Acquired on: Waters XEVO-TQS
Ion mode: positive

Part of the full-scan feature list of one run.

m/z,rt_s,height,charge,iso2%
162.097,431,1.7e7,-,-
179.126,432,2.8e7,-,-
178.934,432,2.7e7,-,-
751.210,433,2.2e7,-,-
139.881,433,2.0e7,-,-
140.073,433,1.8e7,-,-
140.137,433,1.8e7,-,-
622.042,434,1.8e7,-,-
140.009,434,1.7e7,-,-
179.062,437,2.8e7,-,-
751.082,437,2.5e7,-,-
162.161,437,1.5e7,-,-
178.550,437,1.5e7,-,-
750.442,438,1.6e7,-,-
178.870,439,2.7e7,-,-
180.727,439,1.7e7,-,-
139.689,440,1.6e7,-,-
139.561,440,1.5e7,-,-
751.018,441,2.5e7,-,-
140.201,441,1.6e7,-,-
750.890,442,2.7e7,-,-
139.817,444,1.8e7,-,-
161.777,444,1.5e7,-,-
139.625,444,1.4e7,-,-
139.753,446,1.8e7,-,-
750.826,450,2.8e7,-,-
118.241,450,2.3e7,-,-
117.921,450,2.2e7,-,-
117.793,450,1.9e7,-,-
252.685,450,1.5e7,-,-
252.621,453,1.4e7,-,-
118.177,455,2.4e7,-,-
751.338,455,2.0e7,-,-
118.369,455,1.7e7,-,-
180.727,456,1.4e7,-,-
181.175,458,1.7e7,-,-
622.490,458,1.5e7,-,-
180.791,458,1.4e7,-,-
144.875,459,1.4e7,-,-
179.318,460,1.4e7,-,-
118.049,462,2.4e7,-,-
118.113,462,2.2e7,-,-
117.729,462,1.6e7,-,-
534.477,462,1.4e7,-,-
250.893,465,1.8e7,-,-
180.983,465,1.6e7,-,-
117.985,466,2.3e7,-,-
161.905,467,1.6e7,-,-
446.269,470,1.4e7,-,-
180.919,473,1.5e7,-,-
534.541,475,1.4e7,-,-
490.181,476,1.7e7,-,-
250.701,476,1.6e7,-,-
118.305,477,1.9e7,-,-
622.170,477,1.8e7,-,-
710.118,478,1.5e7,-,-
578.004,484,1.8e7,-,-
489.989,484,1.6e7,-,-
709.990,484,1.5e7,-,-
665.952,485,1.5e7,-,-
252.941,486,1.7e7,-,-
150.060,487,2.0e7,-,-
149.868,487,1.7e7,-,-
710.054,487,1.6e7,-,-
577.748,487,1.5e7,-,-
622.426,488,1.5e7,-,-
622.490,489,1.5e7,-,-
489.797,489,1.4e7,-,-
252.749,492,1.5e7,-,-
534.221,494,1.9e7,-,-
534.349,495,1.9e7,-,-
578.132,496,1.9e7,-,-
251.149,497,1.5e7,-,-
534.285,498,1.8e7,-,-
490.245,498,1.8e7,-,-
534.413,500,1.7e7,-,-
149.740,500,1.6e7,-,-
253.069,500,1.5e7,-,-
578.196,501,1.9e7,-,-
490.117,501,1.8e7,-,-
533.773,501,1.6e7,-,-
250.573,501,1.4e7,-,-
578.260,502,1.9e7,-,-
534.157,502,1.8e7,-,-
577.812,502,1.8e7,-,-
161.969,502,1.7e7,-,-
251.021,502,1.7e7,-,-
252.813,503,1.6e7,-,-
117.665,503,1.4e7,-,-
578.324,504,2.1e7,-,-
578.068,504,2.0e7,-,-
577.876,504,1.7e7,-,-
117.857,506,2.0e7,-,-
578.388,506,1.9e7,-,-
149.804,506,1.7e7,-,-
666.336,506,1.4e7,-,-
666.016,507,1.5e7,-,-
710.246,507,1.4e7,-,-
150.317,508,1.8e7,-,-
149.932,508,1.7e7,-,-
578.452,508,1.5e7,-,-
490.309,508,1.5e7,-,-
710.182,508,1.5e7,-,-
490.053,509,1.7e7,-,-
621.786,509,1.5e7,-,-
665.888,509,1.5e7,-,-
533.901,510,1.9e7,-,-
577.940,511,1.8e7,-,-
446.077,513,1.6e7,-,-
150.125,515,1.9e7,-,-
533.965,515,1.8e7,-,-
490.373,518,1.7e7,-,-
150.253,520,1.6e7,-,-
666.080,521,1.6e7,-,-
754.474,521,1.4e7,-,-
533.837,524,1.6e7,-,-
622.234,525,1.9e7,-,-
534.029,525,1.9e7,-,-
622.106,525,1.7e7,-,-
178.678,526,2.0e7,-,-
534.093,526,1.8e7,-,-
150.189,526,1.8e7,-,-
149.996,527,1.8e7,-,-
622.362,527,1.7e7,-,-
446.333,527,1.5e7,-,-
621.914,528,1.7e7,-,-
621.850,528,1.6e7,-,-
622.298,529,1.8e7,-,-
666.208,529,1.7e7,-,-
446.205,529,1.5e7,-,-
179.126,530,2.4e7,-,-
179.254,530,2.0e7,-,-
666.144,530,1.6e7,-,-
666.272,531,1.6e7,-,-
621.978,536,1.7e7,-,-
489.861,542,1.4e7,-,-
178.742,543,2.5e7,-,-
178.870,543,2.4e7,-,-
178.806,543,2.1e7,-,-
179.318,543,1.8e7,-,-
250.829,545,1.8e7,-,-
161.841,545,1.4e7,-,-
178.934,546,2.4e7,-,-
179.062,547,2.4e7,-,-
179.190,547,2.2e7,-,-
612.121,551,1.7e7,-,-
250.765,551,1.7e7,-,-
611.353,551,1.6e7,-,-
251.085,551,1.6e7,-,-
267.730,551,1.4e7,-,-
611.545,552,2.0e7,-,-
611.609,552,1.9e7,-,-
611.737,552,1.9e7,-,-
612.313,552,1.7e7,-,-
611.481,554,1.9e7,-,-
612.185,554,1.7e7,-,-
683.810,555,1.3e8,-,-
611.289,555,1.8e7,-,-
684.066,556,1.3e8,-,-
684.002,556,1.3e8,-,-
683.938,556,1.3e8,-,-
683.874,556,1.3e8,-,-
684.963,556,1.2e8,-,-
684.643,556,1.2e8,-,-
685.027,556,1.2e8,-,-
685.219,556,1.0e8,-,-
685.475,556,9.6e7,-,-
685.603,556,9.6e7,-,-
686.115,556,8.9e7,-,-
686.179,556,8.3e7,-,-
686.243,556,7.4e7,-,-
686.307,556,6.9e7,-,-
687.011,556,4.3e7,-,-
687.267,556,3.4e7,-,-
683.298,556,2.9e7,-,-
687.459,556,2.5e7,-,-
178.998,556,2.5e7,-,-
688.035,556,2.1e7,-,-
611.673,556,1.8e7,-,-
611.417,556,1.7e7,-,-
250.957,556,1.7e7,-,-
688.291,556,1.5e7,-,-
684.130,557,1.3e8,-,-
683.682,557,1.3e8,-,-
684.195,557,1.3e8,-,-
684.387,557,1.3e8,-,-
684.322,557,1.3e8,-,-
684.514,557,1.2e8,-,-
684.579,557,1.2e8,-,-
684.899,557,1.2e8,-,-
684.771,557,1.2e8,-,-
684.835,557,1.2e8,-,-
685.091,557,1.1e8,-,-
685.923,557,9.7e7,-,-
686.051,557,9.6e7,-,-
685.347,557,8.6e7,-,-
683.362,557,5.9e7,-,-
686.883,557,4.9e7,-,-
686.755,557,4.3e7,-,-
687.139,557,4.2e7,-,-
